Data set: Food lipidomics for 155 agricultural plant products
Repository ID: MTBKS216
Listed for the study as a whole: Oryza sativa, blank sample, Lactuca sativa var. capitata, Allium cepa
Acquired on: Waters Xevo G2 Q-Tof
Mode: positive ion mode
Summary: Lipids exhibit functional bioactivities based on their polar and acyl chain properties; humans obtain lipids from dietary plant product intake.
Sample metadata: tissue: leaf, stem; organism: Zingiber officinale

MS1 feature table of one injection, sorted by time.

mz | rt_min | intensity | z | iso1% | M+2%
736.682 | 8.65 | 3.1e2 | - | - | -
928.828 | 8.66 | 6.9e2 | - | - | -
710.678 | 8.66 | 5.7e2 | - | - | -
928.842 | 8.68 | 7.1e2 | - | - | -
962.900 | 8.69 | 1.1e3 | 1 | 71 | -
395.371 | 8.69 | 5.9e2 | - | - | -
949.888 | 8.69 | 5.0e2 | - | - | -
934.869 | 8.69 | 4.2e2 | - | - | -
862.788 | 8.70 | 1.4e3 | 1 | 71 | -
1012.731 | 8.70 | 1.2e3 | 1 | 49 | -
969.850 | 8.70 | 5.4e2 | - | - | -
970.867 | 8.70 | 4.3e2 | - | - | -
934.889 | 8.70 | 3.9e2 | - | - | -
824.764 | 8.71 | 1.4e3 | - | - | -
758.577 | 8.71 | 8.7e2 | 1 | 24 | -
714.487 | 8.71 | 6.5e2 | - | - | -
872.575 | 8.71 | 6.4e2 | - | - | -
885.816 | 8.71 | 5.6e2 | 1 | 34 | -
906.786 | 8.71 | 3.8e2 | - | - | -
575.513 | 8.71 | 3.1e2 | - | - | -
409.383 | 8.72 | 1.5e3 | - | - | -
902.821 | 8.72 | 1.1e3 | - | - | -
599.608 | 8.72 | 6.6e2 | - | - | -
1013.745 | 8.73 | 5.7e2 | - | - | -
128.109 | 8.73 | 4.7e2 | - | - | -
712.684 | 8.73 | 3.7e2 | - | - | -
943.834 | 8.74 | 4.9e2 | - | - | -
948.910 | 8.74 | 4.3e2 | - | - | -
1006.840 | 8.74 | 3.5e2 | - | - | -
704.631 | 8.74 | 1.1e3 | 1 | 54 | -
967.855 | 8.74 | 1.0e3 | - | - | -
871.573 | 8.74 | 7.0e2 | - | - | -
925.795 | 8.74 | 4.4e2 | - | - | -
139.122 | 8.74 | 3.9e2 | - | - | -
381.352 | 8.75 | 6.2e2 | - | - | -
392.285 | 8.75 | 6.1e2 | - | - | -
967.870 | 8.75 | 1.2e3 | - | - | -
968.888 | 8.75 | 8.9e2 | - | - | -
966.811 | 8.75 | 8.1e2 | - | - | -
190.958 | 8.75 | 6.5e2 | - | - | -
171.146 | 8.75 | 4.0e2 | - | - | -
968.867 | 8.76 | 1.4e3 | - | - | -
852.800 | 8.76 | 4.5e2 | - | - | -
536.434 | 8.76 | 7.0e2 | - | - | -
863.775 | 8.76 | 6.2e2 | - | - | -
381.362 | 8.76 | 3.1e2 | - | - | -
941.866 | 8.77 | 9.7e2 | - | - | -
862.799 | 8.77 | 7.8e2 | - | - | -
829.718 | 8.77 | 5.8e2 | - | - | -
704.614 | 8.77 | 4.4e2 | - | - | -
183.146 | 8.77 | 4.4e2 | - | - | -
888.803 | 8.77 | 5.3e2 | - | - | -
894.538 | 8.77 | 4.9e2 | - | - | -
866.809 | 8.77 | 1.0e3 | - | - | -
111.092 | 8.77 | 8.5e2 | - | - | -
865.793 | 8.77 | 8.4e2 | - | - | -
922.836 | 8.77 | 5.3e2 | - | - | -
536.441 | 8.77 | 5.3e2 | - | - | -
814.753 | 8.77 | 3.9e2 | - | - | -
151.123 | 8.77 | 3.7e2 | - | - | -
129.105 | 8.77 | 3.2e2 | - | - | -
936.842 | 8.77 | 3.2e2 | - | - | -
967.814 | 8.77 | 3.1e2 | - | - | -
537.441 | 8.78 | 6.0e2 | - | - | -
1277.370 | 8.78 | 4.8e2 | - | - | -
129.100 | 8.78 | 4.4e2 | - | - | -
714.515 | 8.78 | 6.4e2 | - | - | -
1005.836 | 8.79 | 1.1e3 | 1 | 64 | -
894.820 | 8.79 | 9.0e2 | 1 | 72 | -
712.491 | 8.79 | 6.2e2 | - | - | -
427.380 | 8.79 | 5.8e2 | - | - | -
862.751 | 8.79 | 4.3e2 | - | - | -
1278.363 | 8.79 | 4.5e2 | - | - | -
853.810 | 8.79 | 4.3e2 | - | - | -
207.153 | 8.79 | 4.2e2 | - | - | -
747.618 | 8.79 | 3.8e2 | - | - | -
1005.853 | 8.80 | 9.2e2 | - | - | -
866.795 | 8.80 | 5.6e2 | - | - | -
1280.378 | 8.80 | 4.3e2 | - | - | -
750.715 | 8.80 | 3.4e2 | - | - | -
410.386 | 8.80 | 3.2e2 | - | - | -
384.369 | 8.80 | 3.7e2 | - | - | -
688.490 | 8.81 | 4.7e2 | - | - | -
880.817 | 8.81 | 4.2e2 | - | - | -
941.834 | 8.81 | 3.6e2 | - | - | -
1025.911 | 8.81 | 3.3e2 | - | - | -
852.788 | 8.81 | 1.4e3 | - | - | -
927.833 | 8.81 | 8.0e2 | - | - | -
992.816 | 8.81 | 6.8e2 | - | - | -
170.133 | 8.81 | 5.6e2 | - | - | -
894.535 | 8.81 | 3.4e2 | 1 | 67 | -
928.821 | 8.81 | 3.5e2 | - | - | -
156.135 | 8.81 | 3.2e2 | - | - | -
926.817 | 8.82 | 1.4e3 | - | - | -
1022.891 | 8.82 | 1.1e3 | - | - | -
139.124 | 8.82 | 6.8e2 | - | - | -
716.518 | 8.82 | 4.3e2 | - | - | -
381.352 | 8.82 | 3.9e2 | - | - | -
889.802 | 8.82 | 3.3e2 | - | - | -
190.958 | 8.82 | 7.0e2 | - | - | -
825.798 | 8.82 | 5.1e2 | - | - | -
155.118 | 8.82 | 4.2e2 | - | - | -
966.835 | 8.83 | 1.1e3 | - | - | -
279.159 | 8.83 | 4.8e2 | - | - | -
758.568 | 8.83 | 6.0e2 | - | - | -
114.088 | 8.83 | 5.3e2 | - | - | -
871.595 | 8.83 | 4.6e2 | - | - | -
855.744 | 8.83 | 3.6e2 | 1 | 69 | -
855.731 | 8.84 | 4.4e2 | 1 | 56 | -
1005.833 | 8.84 | 7.2e2 | - | - | -
927.818 | 8.84 | 6.3e2 | - | - | -
894.841 | 8.84 | 3.6e2 | - | - | -
966.890 | 8.84 | 3.3e2 | - | - | -
965.831 | 8.85 | 1.1e3 | - | - | -
871.577 | 8.85 | 9.1e2 | - | - | -
188.962 | 8.85 | 5.6e2 | - | - | -
1064.926 | 8.85 | 3.3e2 | - | - | -
301.220 | 8.85 | 3.3e2 | - | - | -
147.932 | 8.85 | 9.3e2 | - | - | -
714.511 | 8.85 | 6.4e2 | - | - | -
712.507 | 8.85 | 4.3e2 | - | - | -
748.606 | 8.85 | 4.0e2 | - | - | -
906.838 | 8.85 | 3.9e2 | - | - | -
688.484 | 8.85 | 3.4e2 | - | - | -
920.842 | 8.85 | 9.5e2 | - | - | -
919.837 | 8.85 | 7.0e2 | - | - | -
893.837 | 8.85 | 5.6e2 | - | - | -
183.146 | 8.85 | 4.4e2 | - | - | -
167.035 | 8.85 | 3.7e2 | - | - | -
1024.896 | 8.85 | 3.5e2 | - | - | -
700.668 | 8.86 | 1.1e3 | - | - | -
183.152 | 8.86 | 5.2e2 | - | - | -
151.122 | 8.86 | 4.6e2 | - | - | -
920.828 | 8.86 | 3.5e2 | 1 | 69 | -
894.551 | 8.86 | 3.1e2 | - | - | -
926.796 | 8.87 | 5.1e2 | - | - | -
1276.344 | 8.87 | 4.5e2 | - | - | -
545.506 | 8.87 | 3.2e2 | - | - | -
878.791 | 8.87 | 1.2e3 | - | - | -
1218.376 | 8.87 | 4.9e2 | - | - | -
714.525 | 8.87 | 4.0e2 | - | - | -
125.109 | 8.87 | 4.0e2 | - | - | -
301.209 | 8.87 | 3.9e2 | - | - | -
872.579 | 8.87 | 3.3e2 | - | - | -
391.285 | 8.88 | 1.5e3 | - | - | -
892.821 | 8.88 | 8.8e2 | - | - | -
171.147 | 8.88 | 4.9e2 | - | - | -
782.569 | 8.88 | 3.5e2 | 1 | 51 | -
852.780 | 8.88 | 1.1e3 | - | - | -
896.847 | 8.88 | 3.8e2 | - | - | -
894.815 | 8.89 | 1.6e3 | 1 | 62 | -
964.799 | 8.89 | 1.4e3 | - | - | -
170.125 | 8.89 | 6.2e2 | - | - | -
891.806 | 8.89 | 5.4e2 | - | - | -
1022.871 | 8.89 | 4.7e2 | 1 | 62 | -
966.833 | 8.89 | 4.1e2 | - | - | -
935.839 | 8.89 | 3.2e2 | - | - | -
170.129 | 8.89 | 1.1e3 | - | - | -
878.819 | 8.89 | 9.7e2 | - | - | -
929.817 | 8.89 | 4.8e2 | - | - | -
759.570 | 8.89 | 4.1e2 | - | - | -
171.150 | 8.89 | 3.5e2 | - | - | -
825.780 | 8.90 | 6.5e2 | - | - | -
851.793 | 8.90 | 1.0e3 | - | - | -
169.133 | 8.90 | 1.0e3 | - | - | -
862.772 | 8.90 | 3.6e2 | - | - | -
790.741 | 8.91 | 8.2e2 | - | - | -
893.541 | 8.91 | 5.9e2 | - | - | -
894.801 | 8.91 | 1.5e3 | - | - | -
897.809 | 8.91 | 6.6e2 | - | - | -
715.505 | 8.91 | 5.3e2 | - | - | -
919.840 | 8.92 | 8.9e2 | - | - | -
791.751 | 8.92 | 6.7e2 | - | - | -
881.783 | 8.92 | 5.2e2 | - | - | -
839.793 | 8.92 | 4.3e2 | - | - | -
128.107 | 8.92 | 7.4e2 | - | - | -
758.575 | 8.92 | 4.6e2 | - | - | -
155.118 | 8.92 | 3.2e2 | - | - | -
691.515 | 8.92 | 3.2e2 | - | - | -
914.820 | 8.93 | 9.5e2 | - | - | -
690.503 | 8.93 | 7.5e2 | - | - | -
949.731 | 8.93 | 3.4e2 | - | - | -
190.958 | 8.93 | 7.7e2 | - | - | -
714.504 | 8.93 | 6.2e2 | - | - | -
919.822 | 8.93 | 5.9e2 | - | - | -
114.090 | 8.93 | 4.2e2 | - | - | -
149.931 | 8.93 | 9.8e2 | - | - | -
188.958 | 8.93 | 7.6e2 | - | - | -
392.281 | 8.93 | 4.8e2 | - | - | -
716.513 | 8.93 | 4.1e2 | - | - | -
782.560 | 8.93 | 3.3e2 | - | - | -
718.641 | 8.93 | 3.3e2 | - | - | -
536.437 | 8.94 | 5.1e2 | - | - | -
860.843 | 8.94 | 4.1e2 | - | - | -
151.123 | 8.94 | 4.0e2 | - | - | -
129.101 | 8.94 | 4.9e2 | - | - | -
199.166 | 8.94 | 3.2e2 | - | - | -
391.279 | 8.95 | 1.4e3 | - | - | -
943.846 | 8.95 | 5.2e2 | - | - | -
872.584 | 8.95 | 4.7e2 | - | - | -
